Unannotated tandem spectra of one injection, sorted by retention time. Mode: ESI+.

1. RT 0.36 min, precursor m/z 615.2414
[136.9416(668); 138.9354(548); 220.9485(251); 236.9155(999); 318.9148(965); 334.8923(967); 416.9021(259); 418.8601(519); 516.8579(288); 597.2444(310)]

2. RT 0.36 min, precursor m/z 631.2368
[114.8950(333); 138.9369(356); 234.9167(347); 236.9139(384); 292.8758(409); 294.8679(410); 334.8892(552); 432.8644(497); 450.8251(320); 532.8112(999)]

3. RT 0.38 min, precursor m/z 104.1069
[58.0672(164); 59.0713(23); 60.0806(290); 104.1041(999)]

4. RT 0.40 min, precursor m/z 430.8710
[136.9408(500); 234.9169(759); 332.8947(999); 430.8691(266)]

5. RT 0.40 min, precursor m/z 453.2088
[114.8917(36); 354.8718(84); 354.9685(134); 355.0688(168); 355.0872(105); 453.2091(999)]

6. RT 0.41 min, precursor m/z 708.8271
[136.9412(259); 234.9189(298); 316.9199(225); 332.8987(175); 414.8971(206); 512.8630(164); 512.8748(181); 512.8872(112); 610.8503(999); 708.8308(889)]

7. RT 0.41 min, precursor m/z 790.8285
[218.9411(211); 316.9195(331); 414.2369(87); 414.8936(437); 496.9141(159); 512.8835(178); 594.8762(309); 610.8562(389); 692.8392(263); 790.8243(999)]

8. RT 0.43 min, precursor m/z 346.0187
[98.9824(43); 115.1207(46); 196.0476(15); 198.0576(30); 214.0534(125); 258.0382(103); 284.0108(18); 284.0256(45); 302.0308(102); 346.0201(999)]

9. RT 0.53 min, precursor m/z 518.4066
[132.1462(81); 143.1172(106); 143.1544(999); 518.4053(423)]

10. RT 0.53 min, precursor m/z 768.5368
[376.2596(999); 393.2858(515); 751.5093(133); 768.5356(216)]

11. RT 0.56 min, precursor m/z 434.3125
[59.0650(38); 119.0844(84); 121.0633(15); 135.0777(21); 376.2571(53); 389.2010(9); 399.2022(9); 417.2139(261); 434.3122(999)]

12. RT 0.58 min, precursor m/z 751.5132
[376.2586(999); 437.1899(116); 751.5085(385)]

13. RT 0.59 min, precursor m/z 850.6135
[376.2572(123); 475.3644(999); 850.6057(129)]

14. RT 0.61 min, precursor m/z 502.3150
[88.0766(54); 88.0862(13); 88.1135(202); 119.0887(57); 221.1459(15); 373.1879(10); 415.1890(11); 415.2180(134); 502.3162(999)]

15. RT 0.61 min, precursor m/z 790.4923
[387.1815(62); 404.2065(38); 414.2157(999); 415.2197(996)]

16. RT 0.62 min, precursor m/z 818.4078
[119.0807(38); 387.1728(406); 387.1966(113); 397.2088(69); 404.1933(46); 404.2074(282); 414.2062(41); 415.2094(999); 432.2426(996); 818.4037(697)]

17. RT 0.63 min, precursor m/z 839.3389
[425.1384(149); 453.1696(572); 463.3654(999); 464.3682(613); 839.3430(200)]

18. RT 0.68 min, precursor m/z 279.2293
[54.9888(69); 98.9766(999); 149.0240(219); 158.9980(629); 159.0334(841); 201.0476(284); 219.0156(57); 219.0518(248); 219.0915(298); 279.2320(75)]

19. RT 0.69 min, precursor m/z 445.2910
[59.0657(655); 271.2050(234); 445.2869(999)]

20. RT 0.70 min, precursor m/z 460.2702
[119.0851(196); 135.0798(23); 281.1297(20); 415.2075(541); 415.2234(128); 460.2687(999)]

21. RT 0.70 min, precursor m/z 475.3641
[59.0624(16); 100.1124(31); 376.2572(398); 458.2244(24); 475.3649(999)]

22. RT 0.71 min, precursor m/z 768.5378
[346.0164(56); 376.2579(999); 376.2929(78); 393.2839(757); 453.1634(270); 454.1703(298); 768.5410(102)]

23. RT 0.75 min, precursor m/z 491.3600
[308.1974(110); 374.2422(86); 392.2531(528); 431.2109(42); 455.3472(22); 491.3593(999)]

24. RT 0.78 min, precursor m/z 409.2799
[308.1891(78); 308.2065(62); 374.2463(263); 392.2526(999); 409.2777(110)]

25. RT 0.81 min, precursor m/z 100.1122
[53.0415(36); 55.0579(999); 83.0888(686); 100.1146(971)]

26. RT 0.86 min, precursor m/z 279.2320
[98.9772(999); 149.0228(188); 158.9956(772); 159.0326(782); 201.0463(293); 219.0069(110); 219.0526(297); 219.0858(425); 219.0975(89); 219.1228(73)]

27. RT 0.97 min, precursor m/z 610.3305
[393.1570(115); 511.2143(234); 511.2347(142); 550.3533(30); 610.3250(999)]

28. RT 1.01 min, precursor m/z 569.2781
[59.0626(109); 569.2787(999)]

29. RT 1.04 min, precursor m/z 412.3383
[55.0529(38); 83.0886(122); 100.1125(999); 261.0443(83)]

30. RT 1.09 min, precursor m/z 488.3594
[89.0609(23); 359.1954(23); 359.2128(116); 471.3163(133); 471.3398(80); 488.3535(999)]

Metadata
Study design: Rats selectively bred for low (LCR) or high (HCR) running capacity were sampled at rest or after 10 minutes of exercise. Mitochondria isolated from gastrocnemius muscle were profiled by lipidomics-style LC-MS. The design compares exercise versus rest and the two lines.
Method: positive mode
Run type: pooled QC
Dataset: Metabolomics Workbench ST000671 - GNPS - LCR/HCR rat mitochondrial study
Accession: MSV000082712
